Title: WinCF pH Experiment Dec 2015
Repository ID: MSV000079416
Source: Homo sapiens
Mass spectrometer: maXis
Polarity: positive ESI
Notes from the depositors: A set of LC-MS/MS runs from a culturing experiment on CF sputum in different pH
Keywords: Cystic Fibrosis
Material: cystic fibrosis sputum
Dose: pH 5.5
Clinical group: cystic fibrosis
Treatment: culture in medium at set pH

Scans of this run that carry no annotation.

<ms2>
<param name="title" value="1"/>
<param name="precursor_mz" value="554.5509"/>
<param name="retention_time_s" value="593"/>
<mz>98.0783 106.0843 107.9288 159.1531 249.1100 253.2657 263.0518 264.2665 269.7910 270.2765 271.2841 283.2647 286.2700 288.2882 298.3083 302.2186 311.2932 312.2966 313.2969 352.3641 372.3466 391.2224 411.3813 416.3517 437.3600 459.4048 491.4349 492.5414 497.2784 498.2808 535.3044 538.6627 551.6415 552.5684 552.6180 554.5505</mz>
<ab>4.6 4.3 5.0 4.6 4.0 4.5 5.1 6.9 4.1 45.9 19.0 13.2 4.7 7.3 4.4 4.8 67.0 20.7 6.2 4.2 9.5 4.9 6.4 4.0 5.9 3.9 4.0 4.1 28.8 8.9 5.5 4.1 9.7 4.4 5.3 100.0</ab>
</ms2>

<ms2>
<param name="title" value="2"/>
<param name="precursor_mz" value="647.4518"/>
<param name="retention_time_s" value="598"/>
<mz>98.1000 121.0994 136.1066 140.9071 143.1054 175.1288 193.1843 226.9537 253.1011 259.1967 264.2654 295.2046 307.1476 312.2553 315.1848 337.3217 353.2717 387.2571 399.3322 417.2990 421.3589 435.2173 491.4127 525.3838 527.4100 528.4054 528.4449 530.4583 576.5185 587.4232 588.4313 589.4799 590.4822 590.5209 644.5131 647.4567</mz>
<ab>9.0 13.8 9.4 8.6 8.0 8.3 11.7 8.8 8.8 10.1 8.2 8.0 11.0 8.2 10.2 9.1 8.0 12.6 9.0 9.9 8.0 10.1 10.1 9.6 19.7 8.3 8.6 16.5 9.3 37.8 17.4 25.8 26.7 10.1 15.7 100.0</ab>
</ms2>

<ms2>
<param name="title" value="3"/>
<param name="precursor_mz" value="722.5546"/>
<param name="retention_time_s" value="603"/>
<mz>115.1113 124.9977 165.1316 168.0669 173.1519 184.0711 185.0715 185.1328 216.9411 254.2788 255.2070 257.2234 271.1639 273.1808 307.2694 323.1432 364.2543 403.2785 404.2931 413.0780 413.2882 435.1382 442.2833 466.5306 467.5304 471.3674 484.5312 501.4221 542.4874 557.5334 588.3841 616.5953 666.4894 674.4882 720.5546 722.5536</mz>
<ab>8.7 8.8 7.7 8.3 8.0 77.9 16.1 9.1 7.5 7.3 7.3 9.5 9.2 10.7 7.8 9.0 7.7 8.1 8.3 8.0 10.0 8.5 7.8 16.2 12.5 10.0 8.4 8.5 19.1 10.8 7.5 7.8 21.3 7.7 10.8 100.0</ab>
</ms2>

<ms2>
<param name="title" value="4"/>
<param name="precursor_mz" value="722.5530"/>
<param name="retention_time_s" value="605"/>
<mz>109.1071 122.1012 175.1420 184.0714 188.1012 206.8888 221.0865 255.2095 257.2241 258.2299 264.2784 276.8867 290.2018 297.1754 311.2235 334.2729 411.3994 433.3243 443.7901 466.5352 468.5304 470.2939 481.2554 508.4986 527.4182 542.4960 543.4868 547.2599 608.4026 666.4816 667.4938 718.5215 719.4996 719.5369 720.4905 722.5547</mz>
<ab>11.7 6.9 7.3 59.5 9.3 7.7 7.0 10.4 19.2 9.1 8.3 9.0 9.8 6.9 8.7 7.2 7.3 7.5 11.3 7.3 7.7 8.4 7.5 7.0 7.5 10.9 10.4 9.0 9.7 17.7 10.1 7.6 7.0 7.6 9.1 100.0</ab>
</ms2>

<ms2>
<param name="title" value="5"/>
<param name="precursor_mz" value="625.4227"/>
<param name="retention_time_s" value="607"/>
<mz>96.9241 124.0927 140.1059 144.0773 162.9979 163.0715 165.1163 181.1915 192.9991 195.0565 201.1277 210.8909 226.8578 252.2352 259.0080 259.2352 263.2354 280.2242 293.1349 295.2455 307.1476 317.2137 336.3184 343.2239 355.0714 356.3267 375.2902 452.4332 455.4616 477.3207 492.3869 540.0067 622.0297 623.0317 623.3553 625.4238</mz>
<ab>9.7 8.3 8.4 9.5 9.2 10.0 10.8 11.0 7.9 9.7 8.6 9.1 8.6 10.5 8.3 8.1 8.9 10.8 9.1 8.4 13.7 7.9 10.0 8.7 8.3 9.7 9.7 14.1 9.7 8.6 11.3 8.9 32.3 21.0 12.7 100.0</ab>
</ms2>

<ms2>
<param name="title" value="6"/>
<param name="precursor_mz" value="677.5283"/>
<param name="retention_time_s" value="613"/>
<mz>123.0411 124.0818 133.0857 136.0883 173.1276 203.0667 208.8859 214.1107 216.9269 217.0763 218.9166 225.0772 232.1010 256.0544 271.1416 285.1815 311.2554 336.9228 344.8670 393.2267 404.3939 484.4491 515.3448 536.5062 539.5157 556.4351 557.4924 615.4612 615.5555 617.5078 662.5856 674.4625 675.4836 675.5223 675.5761 677.5374</mz>
<ab>12.2 11.4 12.2 20.6 12.0 12.2 19.3 13.3 11.8 11.8 10.9 11.8 10.9 14.0 11.6 12.7 12.2 10.7 12.7 15.2 10.5 13.5 12.7 18.7 13.5 12.7 10.9 22.5 21.2 17.2 11.8 20.2 100.0 14.8 52.8 74.9</ab>
</ms2>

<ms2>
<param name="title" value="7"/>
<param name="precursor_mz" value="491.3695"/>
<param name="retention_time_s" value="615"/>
<mz>151.0753 162.9955 176.0641 177.0837 187.0343 208.0399 215.0395 216.9238 218.0760 242.2821 244.1525 249.1477 249.2576 256.9966 268.3047 271.1610 281.8708 283.1138 294.3140 299.1182 312.3213 313.0780 323.1329 325.0942 327.2195 338.1952 354.2549 385.1985 394.3665 396.3785 449.3775 451.3772 462.2241 488.4253 489.3933 491.3676</mz>
<ab>21.6 21.6 19.0 17.9 50.0 20.9 18.7 19.8 18.3 38.1 27.2 18.7 23.5 28.7 23.5 25.0 20.2 26.9 19.0 20.9 28.0 25.8 19.4 18.3 22.0 20.5 23.9 22.4 23.5 19.4 21.6 19.0 20.2 25.4 46.6 100.0</ab>
</ms2>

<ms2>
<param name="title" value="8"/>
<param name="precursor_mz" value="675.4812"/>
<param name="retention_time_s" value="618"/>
<mz>124.0838 124.1215 125.1334 132.1035 136.0858 140.9000 144.1107 149.0189 154.8886 167.1765 177.1136 199.1171 212.0936 243.0478 335.2238 339.1662 394.3425 430.3378 470.8111 493.4330 505.1686 518.4037 536.5018 537.5142 542.5635 555.4478 556.4407 613.4454 613.5717 615.4648 616.4760 617.5226 673.4152 673.5328 673.7918 675.4817</mz>
<ab>19.7 10.2 12.0 9.1 9.7 9.8 8.9 9.5 13.7 11.3 9.7 14.0 10.7 10.9 9.3 10.6 10.7 9.1 9.5 10.9 9.8 9.1 9.8 9.7 9.8 11.8 9.3 9.1 14.9 13.8 19.3 21.7 11.1 46.3 9.3 100.0</ab>
</ms2>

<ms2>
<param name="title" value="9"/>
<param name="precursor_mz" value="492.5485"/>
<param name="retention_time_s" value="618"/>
<mz>111.0802 111.1200 122.0308 124.0905 125.1312 158.9600 174.0099 186.9985 187.0340 193.0185 209.1279 221.0568 240.2666 243.2896 268.3073 280.3042 281.3036 288.1700 291.1439 295.2592 321.0919 328.1945 337.3473 361.3465 385.2996 432.3848 446.3313 446.4489 449.3723 450.3722 452.4017 453.3048 490.3090 490.4044 490.4406 492.5489</mz>
<ab>7.8 7.9 9.1 15.2 10.3 9.1 7.8 8.1 8.4 10.2 9.3 8.7 7.9 10.3 10.0 8.2 8.4 13.0 9.7 8.4 8.5 8.8 7.3 7.9 7.9 9.0 7.6 8.5 9.1 11.5 7.6 8.4 7.6 7.6 8.7 100.0</ab>
</ms2>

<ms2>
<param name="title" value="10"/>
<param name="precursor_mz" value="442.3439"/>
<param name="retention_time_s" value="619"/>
<mz>109.1049 111.1199 124.0816 128.9535 137.1382 139.1100 145.1243 149.1319 172.0930 173.0776 184.8895 193.1593 207.1718 233.1132 240.1094 244.2645 247.1215 253.2465 259.2480 275.0867 281.1368 282.2712 285.0837 311.2934 315.2341 329.2072 333.2086 353.1928 369.2081 379.2982 385.3020 395.2193 403.3505 422.4069 423.1794 442.3450</mz>
<ab>11.3 10.7 11.5 8.7 8.5 9.8 10.7 11.9 13.6 14.5 8.7 12.2 10.4 11.3 8.7 11.9 10.7 13.2 11.3 10.4 9.4 9.4 9.0 11.9 9.6 10.4 10.4 11.9 14.1 10.4 12.2 9.0 10.7 14.3 9.6 100.0</ab>
</ms2>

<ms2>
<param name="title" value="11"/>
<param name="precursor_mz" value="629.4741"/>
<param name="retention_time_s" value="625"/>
<mz>119.0866 124.0862 137.1268 140.1390 140.8766 163.0387 191.0628 196.1334 206.8917 248.9156 257.1178 260.9475 264.9868 293.2067 309.1719 313.2675 329.1715 341.2951 349.0287 359.0190 373.0795 374.2361 376.3157 380.2827 473.4291 505.3746 551.3416 561.4011 563.4571 573.4983 574.5202 591.3107 627.3081 627.4280 627.7827 629.4780</mz>
<ab>11.0 23.9 10.7 10.7 15.4 11.4 11.4 13.4 12.8 11.0 13.9 15.0 13.6 11.6 14.3 11.4 13.4 11.0 13.2 13.0 11.4 11.0 11.0 12.5 11.0 14.3 12.3 13.9 11.0 15.9 13.6 10.5 22.1 24.4 13.9 100.0</ab>
</ms2>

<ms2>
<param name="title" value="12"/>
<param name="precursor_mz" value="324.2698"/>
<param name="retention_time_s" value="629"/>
<mz>99.0117 100.0131 107.0488 112.0196 120.9878 121.0337 133.0648 158.1115 162.1058 175.1472 194.1193 211.1412 217.1609 221.1012 240.1649 241.1424 252.1784 254.2440 257.0666 266.1917 267.1591 281.1335 284.2989 286.3102 304.1552 308.1867 309.1297 324.2696</mz>
<ab>8.5 7.6 9.8 13.6 5.5 7.9 5.4 6.1 3.9 7.4 6.4 9.5 5.7 4.7 3.9 6.7 8.5 5.3 8.2 5.3 6.7 6.4 10.1 4.8 5.7 4.5 6.9 100.0</ab>
</ms2>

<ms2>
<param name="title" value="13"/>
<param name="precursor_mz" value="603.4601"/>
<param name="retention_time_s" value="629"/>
<mz>123.0902 123.1048 124.0362 124.0861 125.0778 127.0912 137.1359 148.9836 161.0168 185.1545 206.9058 208.1114 218.9221 257.2087 271.2197 284.9763 301.1741 303.2856 304.2592 314.2643 321.2375 323.0541 324.3058 349.2289 403.3466 419.0185 480.5293 485.4313 491.4038 517.4671 532.3922 543.4365 544.4430 545.4507 601.4779 603.4623</mz>
<ab>14.1 15.2 21.1 51.1 14.6 17.3 13.9 15.0 12.0 12.5 12.7 13.6 12.5 19.1 15.9 14.8 13.6 16.1 12.0 14.8 13.0 12.3 18.6 12.3 13.6 12.3 13.0 12.3 13.0 12.5 14.8 33.0 19.8 21.6 16.4 100.0</ab>
</ms2>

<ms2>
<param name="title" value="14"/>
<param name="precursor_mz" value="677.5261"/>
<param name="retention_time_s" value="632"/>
<mz>125.1379 144.0702 214.1163 221.1899 222.1578 231.1024 242.9414 254.1427 264.3107 275.0473 285.2551 291.2729 309.2627 309.3011 335.2185 342.8649 355.1422 435.2982 472.5685 537.4868 556.4503 613.5540 614.5124 614.5491 615.4741 615.5606 616.4639 617.5159 617.6083 618.5169 637.4172 674.5617 674.6003 675.4850 675.5816 677.5292</mz>
<ab>10.0 10.9 10.9 11.3 14.0 9.7 10.9 12.5 9.1 10.6 10.2 10.7 9.7 9.1 10.7 13.2 9.3 13.1 10.0 17.7 9.5 10.0 10.4 9.1 19.1 9.8 17.4 16.1 11.6 18.8 9.3 15.0 12.7 88.6 17.0 100.0</ab>
</ms2>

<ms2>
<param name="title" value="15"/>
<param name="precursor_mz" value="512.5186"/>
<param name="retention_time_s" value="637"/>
<mz>95.0835 106.9479 110.1080 111.1220 118.0474 124.0881 127.0395 138.9037 147.1162 151.1508 171.1138 205.1281 209.0788 250.1933 257.2640 264.2619 265.1125 283.1100 287.1716 287.7851 288.1827 354.1721 406.1217 464.2985 469.3756 470.3770 471.3635 473.3712 480.5108 481.5382 491.5224 493.4796 509.3679 509.5437 510.5491 512.5186</mz>
<ab>7.0 8.8 8.7 9.3 7.2 9.6 9.1 7.4 10.4 8.8 8.8 7.0 8.7 9.9 10.9 8.3 8.8 8.0 19.7 8.3 9.9 7.1 7.1 8.7 32.3 12.8 8.0 10.6 13.0 7.5 7.4 9.1 8.4 15.5 14.2 100.0</ab>
</ms2>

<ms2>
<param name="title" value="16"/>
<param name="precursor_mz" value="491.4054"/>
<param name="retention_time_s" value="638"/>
<mz>97.1022 126.1047 195.9931 223.2136 242.2765 242.2982 251.0619 254.2451 254.3009 255.2611 255.2877 261.1108 268.2647 268.3030 270.3168 272.1500 275.0535 281.3000 309.3392 327.2370 350.3812 375.1975 378.4119 402.3567 404.3809 418.8351 422.2391 423.4368 431.3896 432.3641 443.4229 445.3445 467.3878 488.3674 489.3172 489.4092</mz>
<ab>62.0 58.3 70.9 67.1 75.9 65.8 67.1 74.7 59.5 63.3 57.0 63.3 75.9 86.1 59.5 58.3 68.4 64.6 72.2 58.3 57.0 64.6 60.7 54.4 58.3 54.4 69.6 62.0 100.0 63.3 84.8 68.4 67.1 55.7 87.4 55.7</ab>
</ms2>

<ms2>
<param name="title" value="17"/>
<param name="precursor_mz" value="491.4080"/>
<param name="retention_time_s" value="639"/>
<mz>124.0898 126.1026 135.0904 136.1159 166.0962 175.0315 183.0964 189.0456 201.1391 213.0094 226.2503 228.2733 242.2803 254.2441 254.2758 263.1581 265.0799 266.2859 270.3168 272.2520 281.0369 312.3290 320.3230 333.2086 347.3591 351.3535 371.4146 391.3559 431.3825 445.2862 447.4281 449.3810 475.3554 489.3849 489.4618 491.4063</mz>
<ab>36.1 45.1 39.1 34.6 38.4 42.8 42.1 34.6 39.1 47.4 60.9 54.2 36.8 100.0 38.4 40.6 36.8 36.8 69.9 41.4 39.1 67.7 41.4 39.8 42.8 38.4 51.1 35.3 57.9 46.6 38.4 47.4 42.1 87.2 36.8 42.8</ab>
</ms2>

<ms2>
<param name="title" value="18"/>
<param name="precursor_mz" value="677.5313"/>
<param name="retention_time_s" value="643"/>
<mz>124.0860 133.0761 136.0787 148.0871 166.0935 167.0325 176.1324 178.9693 195.1369 284.9594 289.2541 329.2360 335.2473 343.1259 351.1650 399.2843 463.4165 520.4830 555.4353 576.5197 615.4640 615.5580 616.4755 616.5630 616.6990 617.5172 618.5008 673.3064 674.4933 674.5531 674.5941 675.4769 675.5211 675.5864 675.9706 677.5260</mz>
<ab>16.1 19.1 18.8 26.0 16.8 14.8 17.4 22.7 21.4 19.4 21.4 16.4 15.5 17.8 16.4 16.4 18.1 15.1 16.1 15.1 39.8 21.4 19.4 19.4 19.7 20.1 15.5 15.1 18.1 24.3 24.3 100.0 26.6 69.7 16.8 80.9</ab>
</ms2>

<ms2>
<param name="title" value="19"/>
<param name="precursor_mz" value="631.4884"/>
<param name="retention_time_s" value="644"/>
<mz>121.1059 125.1357 141.1267 157.1058 162.9980 165.1649 166.0808 166.0988 181.1916 191.0654 193.0600 207.1090 259.2706 265.2617 286.2497 313.2693 314.2673 319.2193 321.2342 328.2234 338.2772 342.3056 356.0793 373.1906 425.0833 464.2691 557.4354 561.3566 570.4884 576.5014 585.4805 617.3563 625.3938 629.5051 629.5715 631.4927</mz>
<ab>18.5 14.5 14.3 13.0 12.1 17.4 13.2 12.7 13.8 14.3 12.7 13.6 13.4 12.3 12.3 12.1 14.5 18.3 14.7 12.7 14.5 13.0 11.8 11.8 20.5 14.1 12.7 13.2 13.4 30.3 13.8 13.4 13.4 12.5 14.7 100.0</ab>
</ms2>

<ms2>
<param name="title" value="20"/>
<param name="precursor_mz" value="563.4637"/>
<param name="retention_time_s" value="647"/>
<mz>93.0687 100.1144 118.0906 123.1156 143.0173 180.1813 183.0586 226.9505 242.2455 254.2787 256.1524 264.2619 282.3116 303.1539 305.3140 309.0910 327.3289 338.3006 426.2353 429.3313 447.3785 481.3724 496.2672 501.4355 502.4296 503.4390 504.4490 505.4452 515.4563 519.3496 521.3812 522.3621 525.3696 544.4817 561.4421 563.4575</mz>
<ab>7.6 8.2 8.4 7.6 9.5 9.2 8.2 11.8 9.3 10.6 10.1 14.1 7.8 9.6 8.2 7.8 8.4 8.4 9.0 13.4 9.3 9.2 7.9 14.3 17.0 34.4 12.8 8.4 8.7 11.5 9.6 8.1 9.3 10.6 27.4 100.0</ab>
</ms2>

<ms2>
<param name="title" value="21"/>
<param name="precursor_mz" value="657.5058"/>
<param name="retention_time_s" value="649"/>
<mz>97.1050 125.1290 137.1313 165.1598 178.1619 209.2170 212.1515 265.0998 271.2067 280.2576 286.3102 290.9913 311.2585 313.1658 318.1705 318.1954 324.2665 327.0396 329.2542 339.2963 340.2930 341.3059 353.1257 375.2498 377.3187 415.1750 447.8782 461.1987 487.4063 495.4444 575.4943 592.5184 615.4955 616.4773 655.4822 657.5052</mz>
<ab>12.4 8.3 8.9 9.3 7.8 8.3 10.4 8.4 7.8 8.8 8.3 8.1 10.6 11.3 9.8 8.3 8.8 7.8 10.1 7.9 7.8 11.3 8.9 16.9 8.1 10.9 10.3 10.6 8.4 8.6 10.8 8.9 8.1 8.9 10.6 100.0</ab>
</ms2>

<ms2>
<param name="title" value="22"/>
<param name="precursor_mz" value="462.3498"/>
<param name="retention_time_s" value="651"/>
<mz>95.0856 97.1024 109.1034 112.0776 121.1016 125.1312 131.0842 145.1042 146.1175 159.1130 163.1453 175.1447 177.1710 181.0793 199.1424 201.1645 202.1667 205.1938 238.1483 249.1382 259.2482 287.2765 290.3271 297.2618 309.3291 329.2363 333.2414 347.1852 373.3097 391.2027 394.3308 413.2967 421.3414 447.4199 460.4065 462.3484</mz>
<ab>9.6 7.3 12.8 10.3 7.8 6.9 6.8 7.3 8.5 7.6 7.8 7.8 7.9 9.9 8.8 8.3 13.5 7.0 7.2 7.8 6.9 6.9 7.0 9.5 7.5 7.8 8.6 9.3 8.8 6.8 7.3 7.9 6.8 6.8 7.0 100.0</ab>
</ms2>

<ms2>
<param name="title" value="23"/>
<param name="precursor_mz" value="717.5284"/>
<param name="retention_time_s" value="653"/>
<mz>112.1239 146.9091 158.9676 184.0726 193.1899 194.1138 207.1291 221.2254 239.1833 239.2325 252.0618 257.2293 286.1523 296.0148 304.2837 372.3578 387.3942 418.2988 423.4456 438.2752 452.4378 458.4890 462.3821 541.3282 575.5006 575.8427 576.5140 577.5165 578.5220 657.5132 659.5471 714.5413 714.6263 715.5680 715.6470 717.5275</mz>
<ab>11.9 12.8 12.6 12.6 11.5 10.4 11.1 25.2 10.6 21.7 14.2 12.4 15.7 11.5 11.1 11.3 10.8 13.3 12.4 11.7 11.7 11.9 11.5 12.8 68.8 11.9 35.0 17.7 12.8 14.2 14.4 11.7 12.4 23.0 18.8 100.0</ab>
</ms2>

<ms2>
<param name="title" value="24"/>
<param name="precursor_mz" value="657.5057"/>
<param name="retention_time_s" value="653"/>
<mz>95.0856 123.0872 125.1313 141.0889 165.1599 196.1075 209.0820 264.2676 267.1592 270.9809 281.0337 291.2051 298.2902 319.2193 325.1622 342.3094 354.2773 371.2654 390.3107 392.3399 400.3381 401.2322 405.2815 448.4087 457.4879 495.4445 498.4181 515.5474 546.3721 576.5872 591.5120 600.4529 601.5201 655.4995 655.5504 657.5048</mz>
<ab>8.9 9.9 8.0 8.5 7.7 9.8 10.8 7.8 12.4 7.0 7.3 6.8 8.7 11.3 10.5 7.7 9.2 8.7 7.5 7.3 8.7 11.5 9.1 10.6 6.8 7.7 7.0 8.5 9.1 10.3 8.5 7.7 9.2 9.1 11.2 100.0</ab>
</ms2>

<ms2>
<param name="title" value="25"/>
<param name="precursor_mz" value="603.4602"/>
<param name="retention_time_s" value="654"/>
<mz>95.0895 96.0885 111.1180 125.0202 125.1402 135.1168 151.0753 177.1340 217.1963 263.1603 264.1687 265.1810 279.1840 282.2716 283.1941 284.9834 294.3209 299.3246 303.1198 311.2833 320.2877 323.2438 351.3165 401.4289 483.4135 485.4261 499.3836 543.4478 544.4395 545.4460 546.4584 556.9478 557.4807 600.6389 601.5262 603.4574</mz>
<ab>18.4 17.2 18.7 15.2 16.0 20.4 21.0 18.4 20.7 15.2 16.0 15.5 16.9 18.7 15.5 18.4 15.7 16.6 15.7 17.2 17.2 15.5 19.5 16.9 37.0 37.3 16.0 53.4 27.7 62.1 23.0 17.5 27.4 25.4 38.2 100.0</ab>
</ms2>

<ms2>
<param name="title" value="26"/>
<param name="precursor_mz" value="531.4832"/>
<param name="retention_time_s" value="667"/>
<mz>111.0885 121.1037 162.0476 166.1089 166.1602 170.0598 187.0039 191.0296 198.8731 210.8938 219.1016 248.2071 260.1322 262.1078 266.9836 269.0828 277.2241 279.2386 279.2733 287.1685 325.3699 329.0197 331.2230 332.2042 417.4167 473.3810 475.3553 485.3193 513.4908 516.4501 525.3792 527.4864 529.4063 529.4658 529.5457 531.4859</mz>
<ab>7.4 6.7 8.3 10.4 8.2 8.2 7.0 13.1 8.8 8.5 8.6 8.9 9.1 8.2 7.3 7.0 7.0 7.4 8.9 7.6 9.2 9.3 7.3 10.9 7.0 6.9 7.2 8.5 7.3 10.5 8.2 7.7 9.3 18.2 8.5 100.0</ab>
</ms2>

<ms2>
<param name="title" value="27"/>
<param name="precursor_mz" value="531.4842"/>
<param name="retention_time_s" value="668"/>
<mz>97.0788 124.0890 137.0591 137.0917 150.9359 167.1456 174.9052 189.1604 208.8807 217.1931 224.0997 231.0539 237.2103 253.2560 254.2487 258.8161 263.0472 266.8537 268.2975 279.2252 301.2120 301.2534 304.2558 333.1977 349.1620 416.4425 487.3853 490.4788 491.4566 504.2352 518.2995 528.4958 529.3234 529.3815 529.4466 531.4834</mz>
<ab>14.6 18.2 8.2 8.9 10.4 8.7 9.9 8.7 9.6 8.2 9.2 8.1 8.1 8.1 12.8 8.1 10.3 8.4 9.4 15.9 9.1 9.9 10.3 9.8 9.4 10.6 10.6 8.7 9.6 10.6 8.4 13.5 10.8 11.8 25.5 100.0</ab>
</ms2>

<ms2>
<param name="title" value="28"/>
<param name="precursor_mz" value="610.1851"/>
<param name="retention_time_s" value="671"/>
<mz>109.1028 121.1014 149.0480 157.1181 162.1006 167.0544 221.0802 239.0916 264.2715 270.9903 281.0514 282.0539 282.3164 283.1601 285.0079 286.3065 299.0561 300.0595 302.1785 304.2659 306.1900 341.2063 355.0674 356.0681 357.0696 373.1325 401.9859 403.1346 415.0344 416.0731 418.9896 431.4303 506.3976 607.5121 608.4802 608.5378</mz>
<ab>10.4 10.4 12.0 12.2 9.7 10.8 28.1 13.3 12.0 9.9 14.0 10.1 13.3 10.8 27.0 10.6 13.6 15.6 10.8 12.4 11.8 10.8 100.0 33.9 34.1 10.4 17.3 13.3 35.3 11.8 17.3 12.9 16.3 18.7 10.8 23.3</ab>
</ms2>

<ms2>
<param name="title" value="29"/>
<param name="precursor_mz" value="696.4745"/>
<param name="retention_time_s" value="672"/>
<mz>109.1007 121.1058 124.0839 125.1288 127.0933 135.1127 157.0857 158.9639 181.0441 191.0844 213.1426 216.9293 235.0592 253.0701 259.0174 277.0947 297.2846 321.2270 325.3051 326.3026 363.1433 370.1663 373.2170 393.0365 405.3609 413.3001 475.4590 494.5661 542.5352 559.4735 560.5013 560.5912 561.5028 562.5121 563.5057 635.6258</mz>
<ab>6.7 5.6 6.2 6.6 8.7 6.0 6.3 9.0 7.0 8.0 6.2 8.4 6.8 14.5 8.7 6.1 6.7 6.1 13.0 6.1 5.9 7.6 6.5 6.0 5.6 6.3 6.1 12.7 6.1 6.0 100.0 5.5 38.0 11.1 6.9 7.8</ab>
</ms2>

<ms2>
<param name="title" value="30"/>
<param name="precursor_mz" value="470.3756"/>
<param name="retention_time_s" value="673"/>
<mz>97.1003 135.0187 141.1572 165.1673 166.0960 172.1060 202.0025 211.0929 214.1160 240.2232 258.1256 272.2878 287.1676 306.2944 314.0526 314.1689 321.2448 325.1833 343.2879 350.3403 353.1478 359.3273 361.2668 387.2372 394.3659 422.3943 424.3413 425.4641 428.7920 429.2078 434.1104 460.9933 468.2692 468.4722 468.5372 470.3783</mz>
<ab>11.3 14.9 14.7 13.0 11.1 10.2 9.2 11.5 11.9 9.8 10.7 12.8 12.6 11.7 9.4 10.7 10.7 12.8 9.8 10.2 10.7 10.2 9.4 12.2 12.6 9.2 10.2 15.8 13.4 9.8 9.6 10.2 10.2 9.6 13.9 100.0</ab>
</ms2>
